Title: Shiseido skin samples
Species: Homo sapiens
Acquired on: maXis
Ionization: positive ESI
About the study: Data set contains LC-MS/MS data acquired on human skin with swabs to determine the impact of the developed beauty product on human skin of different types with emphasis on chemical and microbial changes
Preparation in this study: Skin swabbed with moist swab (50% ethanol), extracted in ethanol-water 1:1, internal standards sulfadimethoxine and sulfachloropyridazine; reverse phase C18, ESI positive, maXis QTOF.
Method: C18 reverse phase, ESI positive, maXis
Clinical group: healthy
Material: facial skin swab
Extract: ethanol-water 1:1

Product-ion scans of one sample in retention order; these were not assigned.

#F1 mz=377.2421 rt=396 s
81.072	14
105.068	8
121.090	10
133.089	11
153.154	10
196.123	10
207.772	10
227.101	9
233.081	12
235.140	14
238.763	11
243.159	8
261.069	9
277.102	32
293.160	15
296.861	9
301.169	10
303.833	14
333.202	12
337.384	9
338.908	11
347.147	10
353.173	9
353.370	11
355.221	19
360.359	9
360.868	10
377.239	100

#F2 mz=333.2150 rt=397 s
103.043	21
103.075	30
126.043	38
189.041	25
193.170	25
207.053	43
223.140	19
225.069	21
230.116	19
233.074	56
251.080	56
251.847	17
259.086	30
277.093	100
278.877	22
295.194	23
300.897	27
308.912	22
309.665	18
311.197	76
311.701	21
312.191	20
314.373	16
315.055	22
315.160	41
321.117	37
328.851	16
331.221	76

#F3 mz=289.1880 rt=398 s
89.063	4
99.117	3
125.140	2
145.019	3
161.067	10
182.072	3
183.029	1
183.076	8
189.043	6
194.913	5
203.129	2
207.052	6
220.930	2
233.070	15
235.027	3
261.922	3
267.166	6
269.922	3
270.292	2
273.195	2
273.223	4
277.096	4
277.269	4
278.923	4
279.124	3
279.155	4
287.134	3
289.185	100

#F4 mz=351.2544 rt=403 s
187.114	26
200.914	18
219.030	26
219.089	17
221.122	6
230.938	23
233.074	14
243.916	19
262.221	19
266.282	13
267.092	21
281.049	15
290.892	25
309.168	18
315.161	15
318.874	7
321.391	20
323.880	19
330.395	18
332.321	19
333.171	7
335.156	6
340.206	21
343.252	20
348.250	10
349.181	100
349.233	11
349.263	27

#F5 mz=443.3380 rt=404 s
118.088	7
160.075	6
166.089	11
187.136	7
233.072	6
233.118	12
255.212	6
260.240	7
283.262	6
293.171	5
299.186	5
301.264	5
310.280	8
333.099	6
351.361	9
356.238	6
360.825	6
387.851	8
395.065	8
399.861	7
404.009	7
405.907	5
406.249	8
420.250	7
428.844	6
439.195	5
441.316	7
443.336	100

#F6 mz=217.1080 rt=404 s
110.060	6
167.033	9
175.987	7
198.019	7
200.936	15
209.943	14
215.091	8
217.105	100

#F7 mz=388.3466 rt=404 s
150.112	3
282.278	100
283.282	14
284.276	3
292.903	2
388.341	26

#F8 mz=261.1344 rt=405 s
121.036	9
186.915	5
204.997	2
223.040	4
223.100	3
232.916	4
235.088	8
241.197	6
258.275	4
259.143	8
261.131	100

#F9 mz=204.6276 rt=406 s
111.083	26
121.105	39
130.999	17
134.991	19
135.116	40
149.013	54
153.011	22
164.924	24
167.021	19
193.116	100
194.152	11
201.966	25

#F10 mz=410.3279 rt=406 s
156.061	4
157.001	4
194.912	5
207.101	5
216.923	4
217.123	3
246.140	5
283.264	5
293.087	4
293.170	3
294.182	5
300.847	3
311.180	17
325.188	3
329.203	7
334.180	3
352.210	5
368.878	6
369.687	6
370.229	4
371.866	3
384.224	4
385.216	7
388.698	4
399.151	4
404.854	5
407.335	3
410.325	100

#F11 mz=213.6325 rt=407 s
81.071	38
93.081	11
111.080	42
119.000	46
135.038	37
135.120	53
136.124	34
149.014	28
150.012	42
167.023	95
180.110	36
193.116	100
194.014	25
201.985	28
202.085	63
202.119	41
202.224	17
202.766	5
202.917	8
202.942	18
203.018	11
203.252	14
211.954	52

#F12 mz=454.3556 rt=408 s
143.084	3
167.177	3
183.894	6
195.048	3
207.140	4
219.056	10
233.066	3
281.944	3
283.274	3
287.103	4
311.094	4
312.138	3
317.934	4
319.098	3
360.243	4
360.366	3
365.135	3
371.040	4
397.186	3
413.873	5
426.285	4
433.226	3
435.362	3
436.841	3
438.657	3
452.322	4
452.388	3
454.351	100

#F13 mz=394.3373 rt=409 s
112.111	57
194.165	59
207.050	43
266.252	35
301.143	40
310.227	36
342.424	23
348.325	81
349.251	53
349.357	36
354.901	19
355.733	7
373.221	56
376.342	38
378.335	26
391.741	37
392.319	100
392.378	23

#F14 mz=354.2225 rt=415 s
160.054	28
173.066	32
175.026	22
176.082	49
182.069	22
193.038	23
204.084	52
219.055	33
226.096	26
235.105	33
242.104	27
249.063	22
251.091	30
252.875	26
255.238	22
263.072	58
263.234	75
270.115	24
283.265	100
301.180	35
307.102	24
317.102	21
332.204	31
332.303	23
337.118	84
337.283	42
338.113	24
344.212	29

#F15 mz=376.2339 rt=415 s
89.057	5
123.117	7
133.084	9
175.025	5
176.071	8
177.114	9
195.124	39
196.130	6
213.085	12
228.200	4
235.098	6
237.081	5
254.877	5
263.083	17
283.258	20
284.270	5
293.100	5
301.093	4
307.114	5
315.112	4
319.107	7
334.178	5
337.206	4
339.276	8
339.391	7
349.225	6
357.272	4
376.230	100

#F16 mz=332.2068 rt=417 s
95.085	4
138.054	11
151.095	13
160.059	18
175.026	6
182.068	9
203.062	6
211.199	6
213.093	7
214.112	10
219.058	7
232.946	8
235.022	5
253.115	8
255.119	9
263.086	13
283.146	4
283.259	18
284.267	5
286.174	6
287.185	5
303.187	38
304.184	7
307.102	6
307.174	4
311.094	5
325.175	5
332.204	100

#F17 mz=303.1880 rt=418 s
179.105	1
267.161	7
269.199	2
274.168	3
285.178	16
286.171	4
287.202	3
293.094	2
294.904	2
301.128	3
301.206	2
303.184	100

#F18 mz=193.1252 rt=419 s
97.997	44
109.098	74
111.119	100
134.013	75
156.963	50
164.108	90
174.971	65
175.980	72
182.125	19

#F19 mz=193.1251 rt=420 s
89.058	47
96.090	32
97.991	52
135.050	31
170.112	30
174.973	100

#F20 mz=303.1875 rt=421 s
86.977	11
182.937	12
285.178	19
286.177	6
303.186	100

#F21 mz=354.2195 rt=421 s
121.067	8
149.129	6
160.058	12
162.048	7
167.025	8
175.026	6
176.040	12
182.072	26
189.076	11
191.139	9
204.081	17
219.057	11
226.096	27
237.065	10
245.161	12
263.080	6
279.181	14
283.262	18
287.129	9
295.108	7
301.188	10
301.690	8
303.178	7
308.912	6
327.143	12
336.376	10
341.192	10
354.216	100

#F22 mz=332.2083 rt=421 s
109.105	5
160.055	15
167.108	12
168.055	14
175.031	8
181.040	10
201.054	11
204.081	8
213.087	26
225.033	5
233.066	7
249.066	7
277.094	9
279.172	8
283.260	17
293.093	8
301.867	8
303.182	11
304.185	6
306.172	8
307.122	10
309.682	11
313.204	7
313.283	8
314.295	7
321.122	7
322.218	7
332.204	100

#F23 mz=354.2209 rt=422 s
123.120	5
145.052	5
160.057	19
176.031	5
182.067	7
201.152	4
204.087	9
207.050	3
213.076	6
226.068	4
235.106	4
237.077	4
245.232	4
283.265	13
291.894	3
292.275	5
294.099	5
295.096	5
301.185	5
301.697	4
303.187	6
307.102	8
308.920	4
311.194	4
337.126	5
337.901	6
352.272	5
354.219	100

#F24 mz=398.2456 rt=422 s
121.027	4
149.025	100
149.112	4
150.025	4
159.043	3
167.032	8
195.080	4
204.082	5
209.073	5
212.079	3
222.089	4
224.070	11
233.122	14
234.117	4
240.102	13
241.107	7
252.069	7
266.079	16
267.092	9
268.094	10
269.096	4
270.124	5
279.120	4
283.265	8
296.133	6
297.125	6
323.292	4
369.190	7

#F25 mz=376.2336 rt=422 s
103.080	35
109.102	21
159.038	21
167.067	34
171.101	20
182.072	67
204.085	100
219.053	40
226.096	31
227.087	21
231.052	29
233.058	26
235.100	38
237.058	58
240.893	33
248.107	52
255.237	21
257.076	29
283.262	36
283.279	51
301.176	21
301.686	32
307.107	50
319.125	30
323.201	27
366.863	32
367.864	27
374.255	23

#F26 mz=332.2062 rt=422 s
167.069	27
182.067	28
204.085	21
223.032	14
232.144	23
241.938	20
261.097	15
276.903	17
279.169	4
283.261	23
293.082	6
293.167	11
301.187	15
314.280	11
332.205	100

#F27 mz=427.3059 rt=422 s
133.086	48
141.031	59
196.080	28
201.159	38
225.086	46
230.926	49
249.028	32
268.265	36
274.899	48
283.263	55
289.095	44
291.183	44
305.151	40
311.297	61
314.239	45
321.047	55
322.331	64
325.210	46
329.255	37
333.849	49
340.182	39
347.318	100
349.865	49
367.842	58
381.226	31
386.882	45
410.291	51
421.341	38

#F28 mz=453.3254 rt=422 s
104.071	4
105.061	6
177.112	7
262.142	7
307.257	6
310.807	1
334.909	6
415.333	5
431.247	7
435.249	7
438.885	9
450.771	9
451.279	15
453.321	100

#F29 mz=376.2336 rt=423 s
123.915	19
175.021	23
204.108	100
219.060	51
226.117	70
273.163	51
275.076	49
283.261	94
284.269	37
319.114	73
319.188	29
323.690	57
324.218	39
329.212	41
332.897	24
342.862	49
351.220	34
356.265	51
363.128	45
373.731	46

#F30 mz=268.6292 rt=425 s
85.102	32
160.025	33
163.097	38
169.034	60
173.026	28
204.073	34
209.082	36
209.186	30
211.767	56
218.051	38
221.075	30
221.223	34
226.077	30
227.038	35
236.060	35
236.991	33
238.078	65
239.073	71
241.022	34
243.039	33
246.115	100
254.022	30
254.071	72
255.088	46
255.127	65
257.126	41
260.957	29
266.125	47

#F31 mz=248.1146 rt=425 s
110.104	14
130.999	42
153.019	40
167.025	45
187.040	55
189.011	45
189.067	8
207.070	43
212.138	56
215.078	39
216.029	38
218.050	42
220.061	100
221.148	38
223.046	31
229.216	30
235.006	27
238.070	45
238.157	47
239.044	45
239.935	46
244.085	25

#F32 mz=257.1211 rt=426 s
111.118	38
112.119	36
113.138	54
115.073	32
116.985	28
134.103	39
134.955	26
134.996	39
139.002	36
165.173	56
166.123	38
181.033	33
194.928	35
205.040	34
218.992	28
220.064	62
221.030	26
223.049	100
225.007	37
236.064	19
236.153	48
237.118	31
239.934	28
241.090	28
248.115	22
250.033	27
254.067	39
255.198	38

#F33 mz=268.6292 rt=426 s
85.100	100
194.911	22
196.003	24
205.049	28
210.003	32
224.892	34
231.052	27
236.058	29
238.085	48
245.109	38
250.931	32
254.165	37
256.064	19
257.094	18
257.129	43
260.005	29
263.116	15
266.947	17
267.092	35

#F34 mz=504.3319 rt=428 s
133.087	13
161.075	11
177.121	10
196.092	13
205.048	11
218.097	11
233.076	14
234.124	14
263.112	10
277.128	12
293.176	10
307.276	9
311.301	15
314.192	9
321.119	10
339.888	11
359.871	10
401.320	14
411.344	10
455.815	11
486.289	9
493.066	13
501.331	33
501.377	36
501.820	25
502.305	14
502.397	14
504.327	100

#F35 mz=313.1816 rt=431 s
139.115	6
181.156	6
185.140	3
212.855	5
217.077	4
244.101	6
253.034	5
255.128	5
255.229	4
273.131	4
281.111	4
287.162	3
293.181	14
294.075	6
294.178	6
294.904	4
295.221	4
300.678	5
311.142	8
311.192	45
311.255	5
313.180	100

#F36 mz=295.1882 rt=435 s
123.117	2
143.051	2
153.044	2
154.056	2
161.939	2
167.064	10
175.031	3
176.071	33
176.119	2
178.066	4
181.039	4
189.042	5
205.042	2
207.053	3
219.056	8
220.054	1
225.064	2
230.935	3
237.061	3
251.072	2
263.079	15
271.047	2
273.182	3
283.267	18
284.274	4
285.265	2
291.102	2
295.185	100

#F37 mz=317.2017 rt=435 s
153.068	1
154.059	5
155.920	2
163.021	2
167.067	3
175.029	3
176.068	5
181.040	2
189.046	3
189.080	7
198.084	26
199.084	2
207.052	3
219.052	9
233.069	3
237.066	6
251.089	2
263.080	8
280.267	1
281.087	3
281.112	2
283.264	21
284.266	7
297.185	1
307.109	17
308.106	1
315.174	2
317.197	100

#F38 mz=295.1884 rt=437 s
85.101	2
95.087	1
97.102	1
123.036	1
145.048	2
153.047	1
154.058	5
167.065	8
175.034	1
176.071	29
177.066	1
193.042	1
194.043	1
207.054	4
211.045	1
214.917	1
219.053	5
233.078	1
237.065	1
243.046	2
245.070	3
245.908	2
263.081	12
281.089	2
283.264	11
284.266	5
291.086	1
295.185	100

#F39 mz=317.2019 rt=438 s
109.115	2
130.046	2
141.047	2
145.017	3
145.051	2
154.045	2
167.064	7
171.033	2
182.054	2
187.025	2
189.078	5
197.073	2
198.083	35
207.052	4
219.058	8
251.083	2
263.080	15
281.092	2
283.264	18
284.269	6
291.108	2
295.686	2
298.712	2
299.192	2
307.043	2
307.070	2
307.107	9
317.200	100

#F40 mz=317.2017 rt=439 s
111.081	2
116.106	2
142.997	2
167.065	7
173.128	3
176.032	2
176.072	3
179.070	3
181.040	3
189.076	11
198.088	13
201.047	2
207.056	2
219.057	4
236.060	3
237.067	4
239.072	2
245.074	3
265.074	3
267.072	3
281.087	3
283.265	13
284.255	3
299.142	3
307.113	9
307.685	5
308.112	2
317.199	100

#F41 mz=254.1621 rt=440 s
85.101	26
100.993	8
125.127	7
154.979	9
162.990	7
166.972	7
172.978	5
173.037	6
173.984	7
185.023	5
190.990	40
208.996	64
210.994	8
213.999	19
214.092	5
214.997	6
215.015	7
216.003	6
216.030	6
227.007	37
227.117	8
228.012	5
228.169	5
232.013	100
233.016	6
234.938	8
236.004	6
250.023	30

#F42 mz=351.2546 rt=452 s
102.065	2
170.993	2
175.038	2
176.072	2
189.078	2
203.058	1
211.087	2
219.055	5
220.096	5
239.073	2
245.066	1
270.991	2
277.099	2
295.188	1
303.190	2
307.103	1
309.284	2
311.292	2
312.879	1
323.898	2
331.277	2
332.227	2
333.292	2
347.823	1
349.183	5
349.255	2
351.250	100

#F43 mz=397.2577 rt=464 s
167.064	14
173.000	3
175.030	3
189.046	4
189.080	14
201.070	4
211.089	7
219.053	7
237.069	5
247.096	6
255.117	5
263.079	7
263.118	4
264.131	6
266.079	3
267.087	3
285.204	3
296.126	3
300.195	4
307.116	4
311.292	8
312.302	3
321.125	3
351.144	3
357.230	2
375.238	4
395.278	2
397.253	100

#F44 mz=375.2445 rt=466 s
145.051	24
167.066	36
168.064	14
175.019	19
189.075	47
191.076	23
198.083	17
201.052	19
207.060	24
209.078	16
211.089	32
219.055	27
220.088	21
226.074	19
233.065	14
233.104	58
237.068	23
242.108	64
263.079	41
278.184	15
289.081	14
289.091	17
300.188	21
307.108	26
311.297	100
351.179	14
353.724	18
373.195	20

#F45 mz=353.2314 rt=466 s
95.019	4
97.115	6
145.054	6
154.058	10
167.067	10
176.070	9
181.035	6
189.040	10
198.082	6
201.037	6
211.093	9
219.055	14
219.088	6
220.096	23
231.057	5
237.086	4
237.118	5
263.079	11
263.239	5
287.194	7
307.111	11
311.293	25
312.302	10
331.305	5
332.220	6
332.318	5
351.143	12
353.226	100

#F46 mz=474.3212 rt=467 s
85.101	52
89.063	55
133.090	63
217.146	34
231.103	48
239.237	44
271.146	39
277.087	37
279.170	42
287.684	56
307.106	32
314.305	32
341.250	38
351.305	43
367.346	34
375.059	42
377.261	52
383.230	52
405.257	42
409.236	50
456.378	32
459.377	89
463.332	44
471.338	100
471.805	39
472.331	39
472.383	32

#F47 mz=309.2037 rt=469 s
121.102	6
133.091	10
141.891	10
142.121	10
168.187	5
175.026	8
176.073	98
207.212	6
212.202	6
219.055	5
221.192	8
237.066	17
238.070	10
245.069	9
263.079	49
264.081	7
274.886	8
275.268	6
281.101	14
282.115	8
287.165	8
293.276	4
300.193	9
307.104	28
309.203	100

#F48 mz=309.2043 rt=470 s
145.011	4
154.055	6
167.062	5
175.030	5
176.070	89
181.034	4
189.034	5
189.048	5
191.173	4
193.044	12
208.060	4
218.870	4
219.049	3
237.064	10
238.080	7
245.079	8
251.083	8
263.080	15
273.260	3
276.279	5
278.865	5
289.091	4
293.287	4
307.108	28
309.201	100

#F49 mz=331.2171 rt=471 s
100.988	6
113.028	6
113.079	6
145.051	8
152.063	11
187.863	3
189.042	14
193.041	3
197.935	3
198.086	37
207.055	20
211.046	9
219.045	5
231.050	5
256.277	8
263.082	15
277.100	6
307.108	20
309.203	8
309.702	4
311.297	28
312.298	10
313.301	5
314.307	4
316.281	8
329.198	3
329.251	3
331.216	100

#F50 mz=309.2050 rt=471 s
145.016	5
154.054	13
170.105	9
171.031	5
176.070	73
178.061	7
181.034	5
185.818	3
201.047	11
207.058	5
217.039	4
217.059	3
219.050	11
219.873	5
220.057	3
237.063	5
245.069	6
260.873	3
263.079	15
264.080	9
265.085	5
281.087	6
291.270	6
293.286	6
307.105	26
309.203	100

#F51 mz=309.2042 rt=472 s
125.136	7
154.062	16
167.061	7
175.029	4
176.070	71
177.046	4
189.056	7
199.147	9
207.051	6
219.023	8
219.054	14
237.059	8
245.236	2
263.080	20
268.315	10
272.891	7
281.089	10
307.107	26
309.202	100
